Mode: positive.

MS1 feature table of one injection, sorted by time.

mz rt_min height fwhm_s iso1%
111.027 0.05 9.1e0 3 -
112.959 0.08 1.0e1 10 -
171.998 0.08 4.1e0 5 -
158.004 0.10 1.5e1 5 -
118.957 0.11 4.1e0 6 -
262.874 0.11 3.0e0 4 -
129.043 0.11 2.0e0 5 -
102.018 0.12 7.4e0 3 -
135.946 0.13 8.6e0 3 -
111.019 0.13 7.1e0 7 -
105.972 0.13 2.0e0 7 -
163.949 0.14 9.1e0 4 -
114.980 0.14 8.1e0 7 -
128.957 0.14 3.5e1 7 -
117.936 0.15 1.3e1 8 -
117.968 0.16 3.0e0 5 -
408.796 0.18 6.1e0 5 -
100.941 0.18 3.0e0 5 -
187.960 0.19 3.0e0 4 -
102.015 0.21 7.1e0 3 -
158.006 0.22 1.3e1 6 -
107.951 0.24 6.1e0 4 -
187.972 0.25 5.1e0 3 -
139.968 0.25 1.1e1 5 -
102.089 0.25 8.1e0 7 -
101.970 0.25 6.1e0 2 -
128.952 0.26 2.9e1 7 -
102.011 0.26 5.8e0 4 -
100.506 0.26 3.0e0 4 -
263.861 0.30 5.1e0 6 -
114.975 0.30 7.1e0 4 -
111.992 0.31 3.0e0 5 -
105.965 0.32 3.0e0 3 -
130.009 0.33 5.1e0 4 -
145.936 0.37 2.2e1 4 -
163.942 0.38 8.1e0 5 -
186.961 0.39 2.0e1 5 -
102.014 0.40 6.2e0 5 -
117.937 0.41 1.9e1 9 -
182.987 0.41 6.1e0 6 -
130.970 0.42 3.6e1 27 -
139.967 0.42 1.0e1 6 -
107.952 0.43 4.9e0 6 -
141.005 0.45 7.1e0 2 -
118.943 0.46 1.0e1 4 -
142.968 0.46 1.0e1 7 -
153.954 0.49 5.1e0 4 -
143.961 0.50 2.0e1 7 -
263.869 0.51 5.1e0 6 -
236.948 0.52 5.1e0 6 -
128.033 0.53 4.1e0 5 -
145.929 0.55 1.4e1 8 -
117.935 0.56 1.2e1 6 -
138.977 0.57 2.0e0 4 -
128.952 0.58 3.5e1 6 -
156.970 0.58 6.1e0 5 -
126.966 0.59 3.0e0 3 -
101.039 0.60 2.0e0 4 -
102.096 0.63 6.1e0 3 -
149.026 0.63 4.1e0 4 -
106.994 0.63 4.1e0 4 -
303.896 0.64 5.5e0 3 -
753.890 0.69 9.1e0 3 -
481.858 0.70 3.7e1 3 -
756.850 0.70 2.9e1 3 -
497.921 0.70 2.6e1 3 -
869.827 0.70 2.3e1 3 -
153.035 0.70 2.1e1 3 -
386.927 0.71 3.6e1 3 -
117.948 0.71 2.7e1 3 -
110.268 0.71 2.3e1 3 -
787.819 0.71 1.8e1 2 -
726.880 0.71 1.3e1 3 -
483.867 0.72 3.7e1 4 -
263.940 0.72 3.7e1 3 -
556.854 0.73 3.0e1 4 -
232.930 0.73 2.9e1 4 -
156.019 0.74 1.7e1 5 -
1109.505 0.79 3.4e1 3 -
116.038 0.83 2.6e1 2 -
161.095 0.93 3.5e1 5 -
133.061 0.93 3.0e1 6 -
713.214 0.94 3.6e1 3 -
883.779 0.94 3.5e1 2 -
900.209 0.94 3.2e1 3 -
475.176 0.94 3.0e1 3 -
115.042 0.94 2.8e1 4 -
134.048 0.95 3.4e1 7 -
271.088 0.95 3.1e1 2 -
112.055 0.95 2.2e1 4 -
836.147 0.96 3.1e1 4 -
477.171 0.96 2.0e1 4 -
219.104 0.96 1.8e1 3 -
174.083 0.96 3.6e1 2 -
776.119 0.97 2.8e1 3 -
532.075 0.97 1.2e1 3 -
105.114 0.98 1.3e1 6 -
275.997 0.99 3.7e1 4 -
501.027 1.00 2.0e1 4 -
229.030 1.02 6.1e0 3 -
